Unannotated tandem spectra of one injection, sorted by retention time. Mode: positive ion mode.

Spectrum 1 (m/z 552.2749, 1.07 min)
	127.0691 <37>
	155.0664 <71>
	242.0642 <17>
	252.1269 <32>
	301.1434 <35>
	301.1982 <18>
	398.2006 <100>
	399.1594 <18>
	399.2064 <17>
	552.2762 <17>

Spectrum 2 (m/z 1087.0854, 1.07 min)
	166.0732 <16>
	174.9912 <8>
	241.9931 <7>
	507.1706 <7>
	625.1381 <7>
	922.0092 <100>
	922.2285 <7>
	923.0148 <25>
	924.0054 <9>
	924.0646 <7>

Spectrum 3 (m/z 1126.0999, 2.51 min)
	142.0497 <11>
	149.9963 <11>
	188.0575 <35>
	189.0618 <19>
	205.0867 <100>
	350.9412 <18>
	491.1819 <11>
	502.1200 <12>
	877.7433 <11>
	922.0102 <21>

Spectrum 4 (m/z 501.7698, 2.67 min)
	127.0709 <100>
	129.0883 <47>
	155.0694 <87>
	231.1041 <21>
	244.1193 <43>
	252.1258 <53>
	277.1125 <23>
	369.1806 <22>
	424.7301 <29>
	500.2625 <26>

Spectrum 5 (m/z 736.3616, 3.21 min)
	237.1161 <29>
	266.1061 <81>
	267.1052 <33>
	335.1666 <87>
	363.1628 <92>
	448.2472 <70>
	476.2459 <100>
	533.2723 <63>
	568.3146 <59>
	569.3073 <34>

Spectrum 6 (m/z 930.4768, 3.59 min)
	302.1326 <11>
	403.1793 <100>
	404.1815 <11>
	405.1944 <10>
	415.2129 <26>
	416.2226 <12>
	516.2563 <20>
	528.2970 <23>
	625.3488 <10>
	930.4744 <33>

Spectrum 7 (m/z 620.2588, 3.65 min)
	86.0768 <26>
	199.1690 <25>
	227.1646 <41>
	229.1082 <76>
	342.1966 <100>
	343.1983 <28>
	413.2721 <30>
	418.2384 <27>
	441.2667 <27>
	442.2705 <28>

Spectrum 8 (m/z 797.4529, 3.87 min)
	310.1706 <34>
	407.2237 <47>
	408.2261 <20>
	504.2792 <37>
	505.2840 <21>
	601.3340 <100>
	602.3300 <49>
	603.3405 <24>
	698.3909 <20>
	797.4518 <59>

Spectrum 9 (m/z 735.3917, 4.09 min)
	185.1505 <20>
	213.1483 <29>
	245.0689 <61>
	328.1798 <47>
	330.1574 <20>
	358.1546 <46>
	429.2321 <22>
	457.2230 <100>
	471.2377 <18>
	570.3101 <28>

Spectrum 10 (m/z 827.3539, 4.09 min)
	183.1367 <86>
	211.1338 <44>
	263.1212 <28>
	413.1264 <100>
	414.1284 <33>
	415.2301 <92>
	416.2313 <27>
	510.1787 <57>
	511.1847 <39>
	595.2750 <48>

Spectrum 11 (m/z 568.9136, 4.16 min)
	84.0630 <25>
	120.0641 <38>
	129.0891 <23>
	159.0780 <100>
	166.0735 <34>
	187.0962 <27>
	335.1331 <35>
	336.1359 <31>
	352.1627 <26>
	353.1530 <23>

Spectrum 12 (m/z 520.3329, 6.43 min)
	86.0793 <10>
	123.0695 <13>
	155.0293 <12>
	179.0727 <10>
	184.0613 <100>
	185.0627 <19>
	228.9769 <10>
	337.2696 <16>
	349.9697 <9>
	481.2242 <12>

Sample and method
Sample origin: Homo sapiens
Mass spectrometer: maXis
Material: sputum
Method: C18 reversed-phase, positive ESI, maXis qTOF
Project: Cross Sectional CF Sputum Samples
